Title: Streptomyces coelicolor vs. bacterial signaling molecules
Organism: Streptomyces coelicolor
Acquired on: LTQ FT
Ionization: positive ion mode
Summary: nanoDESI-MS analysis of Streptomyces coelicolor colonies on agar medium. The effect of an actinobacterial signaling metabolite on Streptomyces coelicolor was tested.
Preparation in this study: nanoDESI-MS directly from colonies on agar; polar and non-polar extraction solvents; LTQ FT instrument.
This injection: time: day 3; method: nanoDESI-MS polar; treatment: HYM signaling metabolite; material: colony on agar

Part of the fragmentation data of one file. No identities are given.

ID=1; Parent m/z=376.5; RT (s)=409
mass|I %
118.1|6.3
139.9|9.0
155.9|8.1
229.9|100.0
239.9|3.2
245.0|4.0
245.9|3.4
248.0|6.0
258.2|3.6
260.0|3.0
262.2|5.0
291.8|4.7
307.9|6.3
316.1|3.3
332.0|3.4
357.2|13.7
358.2|23.4
359.1|11.8
359.9|3.4

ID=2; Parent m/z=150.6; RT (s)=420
mass|I %
103.9|30.9
109.8|3.7
131.9|11.7
132.9|100.0

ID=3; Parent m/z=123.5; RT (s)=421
mass|I %
56.9|9.0
67.0|10.7
69.9|51.3
74.0|14.4
80.0|6.1
80.8|15.5
81.8|40.4
82.6|11.8
83.1|5.1
91.9|3.2
94.9|31.8
100.0|15.1
101.9|9.0
104.4|10.4
105.0|37.9
106.0|7.9
110.7|28.0
111.3|55.2
112.1|3.4
113.3|100.0
113.9|28.8
114.5|18.1
115.4|6.9
116.5|5.9
119.4|5.7
120.2|3.2
123.9|4.0

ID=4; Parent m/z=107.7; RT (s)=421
mass|I %
59.9|48.2
60.9|11.5
64.8|11.3
68.9|4.1
79.0|88.9
86.5|10.3
88.9|100.0
90.4|6.4
91.0|15.8
92.4|29.1
95.5|14.8
96.0|15.9
97.7|29.6

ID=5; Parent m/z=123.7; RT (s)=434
mass|I %
66.6|3.8
69.9|70.1
72.1|6.0
72.9|3.1
73.9|22.8
79.0|22.4
79.8|14.6
81.0|29.2
81.9|100.0
82.9|18.2
84.0|5.4
91.0|8.8
92.0|6.4
94.8|25.9
95.9|9.6
99.9|12.1
100.8|4.4
102.5|10.4
105.0|22.0
105.9|22.3
111.2|32.4
113.5|82.3
114.4|8.1
118.4|5.0
123.6|17.5

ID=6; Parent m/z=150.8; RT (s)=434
mass|I %
103.9|30.7
109.8|7.6
129.8|3.0
131.9|11.0
132.9|100.0

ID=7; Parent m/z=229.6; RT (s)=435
mass|I %
69.8|47.3
115.9|10.1
132.9|4.7
167.9|45.6
168.9|3.3
181.0|5.5
183.0|19.3
184.1|5.4
186.0|69.4
210.9|100.0
212.0|21.6
213.0|19.9

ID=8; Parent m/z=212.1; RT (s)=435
mass|I %
70.0|60.4
113.0|4.6
124.0|3.2
127.1|7.6
128.0|5.7
132.1|3.1
139.1|9.5
141.0|12.5
152.0|5.1
153.0|6.7
155.0|3.3
166.0|47.4
167.1|7.7
168.2|15.9
169.1|100.0
170.2|6.0
181.0|4.6
181.9|3.7
183.0|61.6
184.0|88.8
185.1|8.4
194.0|24.5
195.2|43.5
196.8|5.8

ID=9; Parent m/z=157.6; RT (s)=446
mass|I %
73.9|17.6
74.9|8.3
98.8|5.1
111.9|33.9
112.9|69.1
113.8|100.0
130.9|3.5
131.8|5.1

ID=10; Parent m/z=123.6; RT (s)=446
mass|I %
66.9|6.0
69.8|45.8
71.1|6.2
78.0|4.4
80.0|10.4
81.0|44.2
81.8|36.9
84.0|7.3
86.1|3.2
90.9|5.6
92.1|6.8
92.8|3.7
93.8|7.5
94.9|53.6
95.9|10.8
97.0|3.5
99.0|3.1
100.2|11.3
104.9|50.6
105.9|20.4
106.9|3.7
110.9|13.5
111.9|8.5
113.4|100.0
114.1|54.4
117.8|4.9

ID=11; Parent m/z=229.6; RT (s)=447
mass|I %
69.9|44.5
115.9|8.8
167.9|50.5
168.9|4.4
181.2|4.4
183.0|20.2
184.0|3.9
186.0|69.9
211.0|100.0
212.0|18.8
213.0|19.4

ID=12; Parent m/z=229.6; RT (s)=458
mass|I %
69.8|44.9
115.9|9.8
133.0|4.0
167.9|46.3
181.0|5.0
183.1|17.9
184.0|4.6
186.0|68.1
211.0|100.0
212.0|20.6
213.1|17.8

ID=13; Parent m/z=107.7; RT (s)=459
mass|I %
58.8|6.4
60.7|9.4
78.9|52.1
79.8|26.3
81.7|4.4
83.9|58.4
86.5|48.6
89.0|100.0
90.9|11.9
92.3|9.3
93.2|77.5
95.4|18.5
96.0|17.5
97.4|48.1
98.0|65.8
104.9|42.9

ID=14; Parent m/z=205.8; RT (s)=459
mass|I %
75.8|30.4
130.0|17.4
186.9|63.6
188.0|100.0
189.0|9.3

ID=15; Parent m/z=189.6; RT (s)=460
mass|I %
59.9|8.5
126.0|6.0
129.0|35.1
129.9|18.3
143.0|11.0
158.0|5.4
171.0|100.0
172.0|13.4

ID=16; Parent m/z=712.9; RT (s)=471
mass|I %
489.0|9.7
506.0|27.0
509.0|23.5
521.0|13.4
526.1|21.8
527.0|12.3
544.8|7.5
566.0|18.7
583.9|17.8
595.1|9.5
597.2|11.7
600.9|10.6
622.0|13.8
624.1|9.5
627.5|12.8
628.1|20.5
629.0|33.7
637.9|20.5
638.5|9.1
644.1|9.0
648.9|11.4
652.1|26.6
653.1|15.2
665.2|10.1
666.0|8.5
666.9|42.4
667.5|48.2
668.1|26.4
668.8|18.3
669.5|51.5
677.1|9.1
693.0|70.3
694.0|100.0
694.7|61.1
695.2|58.9
696.0|53.0

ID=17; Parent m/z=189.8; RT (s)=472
mass|I %
59.9|8.2
126.0|5.2
129.0|26.0
130.0|16.9
142.9|9.2
158.0|5.8
171.0|100.0
171.9|9.8

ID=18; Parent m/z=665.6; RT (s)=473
mass|I %
341.1|9.1
423.2|13.3
437.2|6.1
441.0|8.6
442.0|12.3
463.1|7.5
465.2|13.5
476.2|12.7
477.2|10.8
480.2|14.3
485.0|6.7
493.1|17.9
505.2|9.6
507.2|7.5
520.3|13.8
521.2|12.8
523.2|100.0
524.1|28.1
532.4|6.5
538.3|17.0
542.0|19.3
543.0|6.2
549.3|10.2
550.3|18.9
567.4|17.7
568.5|8.6
582.0|7.7
590.3|24.6
591.3|9.9
605.2|73.6
606.3|25.7
619.2|48.9
620.2|18.6
646.1|9.2
647.3|89.4
648.3|29.8

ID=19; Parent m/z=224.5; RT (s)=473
mass|I %
94.8|3.1
151.9|6.1
156.0|21.4
176.9|3.1
177.9|4.1
205.8|100.0
206.9|34.4

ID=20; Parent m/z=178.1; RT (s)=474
mass|I %
83.9|5.7
119.0|9.4
119.9|4.5
122.0|4.1
133.8|11.6
136.8|10.7
148.9|70.6
150.0|100.0

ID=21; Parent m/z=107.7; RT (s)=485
mass|I %
59.9|27.2
60.9|76.6
78.9|100.0
88.9|71.5
89.9|19.3
90.9|12.9
93.0|17.5
98.2|28.8
104.2|13.8

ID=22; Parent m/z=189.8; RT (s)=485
mass|I %
59.8|9.3
126.0|4.7
129.0|30.4
130.0|20.9
142.9|10.9
158.0|5.7
171.0|100.0
172.0|16.7
173.1|4.1

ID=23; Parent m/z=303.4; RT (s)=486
mass|I %
91.0|3.8
115.9|4.2
118.0|4.5
122.8|19.7
126.0|4.5
129.0|4.0
140.0|4.0
147.0|8.3
171.0|10.1
175.0|3.9
185.0|5.3
186.0|7.0
187.0|4.2
189.0|9.5
197.0|7.7
212.2|39.9
213.1|5.6
215.1|4.4
230.0|3.6
232.2|3.5
236.0|4.6
242.0|4.0
243.0|11.6
244.1|10.7
245.1|19.0
246.1|3.8
256.1|32.1
256.9|100.0
258.1|13.5
259.1|7.7
260.1|9.1
284.1|39.3
285.1|62.3
286.0|44.0
287.0|47.2
294.6|5.7

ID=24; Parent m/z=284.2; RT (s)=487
mass|I %
125.9|5.0
143.0|12.2
167.9|7.0
174.0|10.6
195.1|4.1
207.4|5.0
224.1|3.2
238.1|13.2
239.0|100.0
240.0|15.2
241.1|8.7
249.2|4.6
255.3|3.2
256.2|18.6
256.9|5.4
266.0|22.9
267.0|23.6
268.0|10.5

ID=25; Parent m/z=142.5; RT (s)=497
mass|I %
73.9|16.3
74.9|5.4
76.1|3.7
95.9|18.8
96.9|100.0
97.9|4.8
100.9|22.8
123.8|7.4
124.9|5.2
134.4|8.0

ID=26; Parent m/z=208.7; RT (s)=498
mass|I %
122.7|7.1
124.8|16.6
139.9|45.3
153.0|4.7
163.9|4.6
166.0|9.1
181.0|20.3
189.8|100.0
190.9|22.9
191.9|11.7

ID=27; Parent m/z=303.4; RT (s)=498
mass|I %
122.8|16.9
170.9|3.3
185.0|3.1
189.1|4.8
212.1|8.4
243.0|6.4
244.1|4.1
244.9|5.3
256.1|12.5
256.9|100.0
258.0|4.4
259.1|5.1
260.1|3.3
284.2|14.4
285.1|29.4
286.1|17.0
287.1|18.5

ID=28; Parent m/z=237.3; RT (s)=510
mass|I %
109.9|3.3
110.9|3.2
117.9|20.6
118.9|20.1
120.0|7.9
132.9|12.4
148.9|100.0
149.9|5.8
163.0|6.4
166.0|5.5
167.0|10.2
176.9|14.1
191.0|3.6
192.0|41.3
193.0|5.1
208.0|9.1
218.0|6.1
219.1|17.9
219.9|4.6

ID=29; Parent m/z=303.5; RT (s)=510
mass|I %
122.8|14.6
171.0|3.3
185.9|3.2
243.0|7.4
243.9|4.5
245.1|6.8
256.2|10.8
256.9|100.0
258.0|9.5
259.2|4.9
260.1|6.5
284.1|12.5
285.1|37.5
286.1|15.9
287.1|15.3

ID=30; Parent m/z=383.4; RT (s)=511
mass|I %
156.1|4.7
202.9|100.0
267.0|4.8
275.8|4.1
314.0|4.3
335.8|16.5
337.0|3.8
364.0|17.2
365.1|9.1
366.0|10.2

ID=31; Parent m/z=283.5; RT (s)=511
mass|I %
140.0|6.9
150.0|21.1
151.0|4.0
151.9|19.2
153.9|40.4
156.0|14.9
166.0|6.3
169.1|5.9
170.1|3.2
184.9|4.3
192.0|100.0
192.5|72.7
193.1|34.1
196.8|11.1
201.0|3.3
207.9|7.3
212.2|4.7
218.9|23.8
219.8|3.5
222.8|3.8
224.0|3.7
226.1|4.5
237.1|7.7
239.1|7.6
247.0|4.1
250.1|17.0
251.2|7.2
252.7|4.5
254.6|3.3
264.0|14.0
264.9|69.5
266.0|24.4
267.1|7.2
273.0|34.7
273.6|35.8
274.4|8.4

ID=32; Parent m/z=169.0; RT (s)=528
mass|I %
69.9|21.0
76.8|6.3
95.0|16.8
119.9|39.9
121.0|11.5
121.9|42.5
122.9|6.3
124.0|31.8
125.8|9.9
126.9|9.5
133.0|3.5
139.0|4.2
140.1|7.8
141.0|24.2
149.9|23.9
151.0|100.0
151.9|68.5
159.0|3.7

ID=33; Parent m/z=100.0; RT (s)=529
mass|I %
55.8|20.5
56.9|4.3
57.9|14.2
71.0|35.2
71.9|20.1
73.1|4.7
80.9|100.0
82.0|30.9
82.8|70.6
87.5|4.2

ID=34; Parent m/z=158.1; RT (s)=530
mass|I %
71.0|3.2
111.1|13.0
112.0|11.9
115.0|100.0
116.0|12.4
130.2|3.7
139.0|30.5
139.9|5.4

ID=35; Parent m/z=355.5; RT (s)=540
mass|I %
130.1|4.5
147.1|9.3
192.0|7.5
192.8|3.8
207.9|9.3
209.1|3.4
225.0|3.4
225.9|6.4
230.0|3.5
234.9|3.6
239.0|4.7
240.2|5.6
250.0|3.4
254.0|3.9
263.9|6.3
264.5|6.5
267.1|3.5
285.0|7.7
287.1|8.6
295.3|3.7
296.3|4.3
298.2|6.6
308.0|4.7
309.1|9.7
310.1|14.1
311.1|7.1
319.0|3.5
326.2|3.9
336.2|45.3
337.1|100.0
338.1|29.1
346.0|4.8

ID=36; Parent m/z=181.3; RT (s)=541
mass|I %
119.0|14.4
136.0|32.8
136.9|4.6
140.0|3.4
152.0|3.3
153.9|7.4
155.0|3.4
160.5|5.8
162.0|9.5
162.9|22.3
164.0|12.6
164.9|100.0
169.2|5.9

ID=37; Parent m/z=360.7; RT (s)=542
mass|I %
116.1|4.5
118.1|8.9
155.9|25.0
163.0|8.1
179.9|8.1
208.1|4.1
212.7|9.7
213.9|71.4
214.9|3.2
217.0|9.1
224.0|3.2
226.1|3.4
229.8|4.1
242.2|4.1
243.0|4.8
244.1|9.7
245.0|87.4
246.1|11.1
275.9|4.1
277.1|4.2
292.0|15.8
299.3|3.6
301.2|4.9
303.1|5.5
314.0|7.3
314.7|5.5
316.3|3.5
321.2|4.5
324.9|100.0
325.6|5.6
327.2|7.7
341.2|19.6
342.1|50.9
343.1|38.1
344.0|5.4
350.1|4.7

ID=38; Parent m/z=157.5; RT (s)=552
mass|I %
73.9|19.6
74.9|8.8
96.8|3.6
97.8|3.2
98.8|6.1
111.9|46.2
112.9|69.7
113.9|100.0
130.9|4.2
131.8|5.1

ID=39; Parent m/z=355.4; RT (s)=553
mass|I %
130.1|4.1
156.0|3.4
174.8|4.3
192.0|4.3
207.9|100.0
223.9|4.7
224.9|5.7
238.2|4.0
239.2|4.8
240.0|5.0
241.1|5.4
250.0|6.3
264.0|5.3
292.0|4.0
298.1|5.0
309.0|6.6
310.2|10.4
311.2|5.9
312.2|4.5
336.2|39.3
337.0|66.8
338.0|28.4

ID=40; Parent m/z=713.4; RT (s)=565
mass|I %
485.1|12.1
506.1|16.1
509.2|17.7
510.2|10.0
523.1|10.3
527.1|17.6
528.0|9.9
565.2|13.2
566.0|23.6
566.9|10.5
571.0|15.4
585.3|10.2
592.3|10.4
593.3|16.5
594.5|15.7
597.2|24.0
612.6|14.8
627.1|21.6
628.0|48.7
629.0|18.3
629.8|11.5
637.9|10.3
640.1|9.8
652.1|31.9
652.9|11.6
665.7|11.6
668.1|76.9
668.8|14.1
669.4|23.7
670.1|10.4
676.3|14.5
682.2|13.0
694.1|87.5
695.1|100.0
696.1|39.8
697.0|22.8
